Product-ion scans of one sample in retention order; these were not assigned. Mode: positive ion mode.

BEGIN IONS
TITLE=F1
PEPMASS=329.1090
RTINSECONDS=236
132.0627 14
133.0708 24
209.8772 100
210.8773 14
211.8806 12
227.8902 33
228.8903 13
246.8944 13
268.0800 45
296.0733 13
END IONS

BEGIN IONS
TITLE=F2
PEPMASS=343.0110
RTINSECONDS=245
72.0481 13
72.0856 8
88.0247 88
100.0786 48
116.0558 100
148.0276 17
177.9765 5
179.9773 6
210.9541 7
286.1717 5
END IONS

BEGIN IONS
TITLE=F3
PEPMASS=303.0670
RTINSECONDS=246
59.9924 10
88.0246 100
93.0622 6
116.0570 51
117.0573 10
119.0916 6
120.0559 13
209.8762 12
212.2348 6
261.2393 9
END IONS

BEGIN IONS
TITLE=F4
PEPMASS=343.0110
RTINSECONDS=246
59.9926 7
72.0447 32
72.0852 6
88.0246 54
100.0792 41
116.0567 100
133.9994 5
149.0311 8
210.9718 4
276.9185 6
END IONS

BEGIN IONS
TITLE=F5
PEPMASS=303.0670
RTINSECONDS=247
59.9920 18
88.0244 100
91.0550 8
116.0578 18
117.0616 21
191.1201 6
205.8923 36
209.1275 10
252.9481 6
277.1185 7
END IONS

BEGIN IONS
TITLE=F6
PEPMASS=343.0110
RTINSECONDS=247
72.0468 39
88.0247 100
100.0792 34
101.0775 12
116.0552 93
134.0087 9
148.0280 18
210.9651 13
211.1347 14
228.9729 15
END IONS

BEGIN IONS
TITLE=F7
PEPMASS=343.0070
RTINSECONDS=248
72.0468 33
88.0266 70
100.0798 40
116.0549 100
116.0630 33
117.0619 24
136.0033 13
148.0284 24
209.9537 11
214.1568 11
END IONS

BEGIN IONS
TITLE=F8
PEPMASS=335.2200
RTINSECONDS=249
106.0694 84
134.0682 56
134.1001 35
135.0825 71
144.0866 63
162.0961 100
258.8976 55
276.9106 29
305.1708 45
335.2201 38
END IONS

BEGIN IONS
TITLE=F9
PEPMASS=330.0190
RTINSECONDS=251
88.0249 100
89.0275 6
90.0205 11
116.0557 43
117.0641 12
118.0511 6
148.0274 12
210.8784 7
211.8638 7
229.8822 8
END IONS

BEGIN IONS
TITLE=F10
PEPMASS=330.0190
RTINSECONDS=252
59.9938 6
88.0255 100
90.0209 14
116.0545 52
148.0244 14
158.0981 8
210.8813 7
211.8737 11
213.9575 7
221.8315 6
END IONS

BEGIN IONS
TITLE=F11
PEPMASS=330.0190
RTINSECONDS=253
86.0037 9
88.0253 100
90.0220 9
116.0556 46
118.0540 6
210.8782 9
211.8759 10
211.8958 7
212.9593 7
229.8818 7
END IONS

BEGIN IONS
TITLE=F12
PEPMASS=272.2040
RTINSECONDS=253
158.0992 43
172.1156 32
174.1317 17
184.1166 52
185.1237 37
198.1325 70
199.1405 100
200.1450 73
214.1652 62
215.1740 28
END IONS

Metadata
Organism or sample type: Bacillus velezensis
Mass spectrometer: Xevo G2 Q-Tof
Preparation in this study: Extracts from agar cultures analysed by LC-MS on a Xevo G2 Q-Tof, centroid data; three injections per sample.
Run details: treatment: monoculture (no co-culture partner); medium: PDA
Project: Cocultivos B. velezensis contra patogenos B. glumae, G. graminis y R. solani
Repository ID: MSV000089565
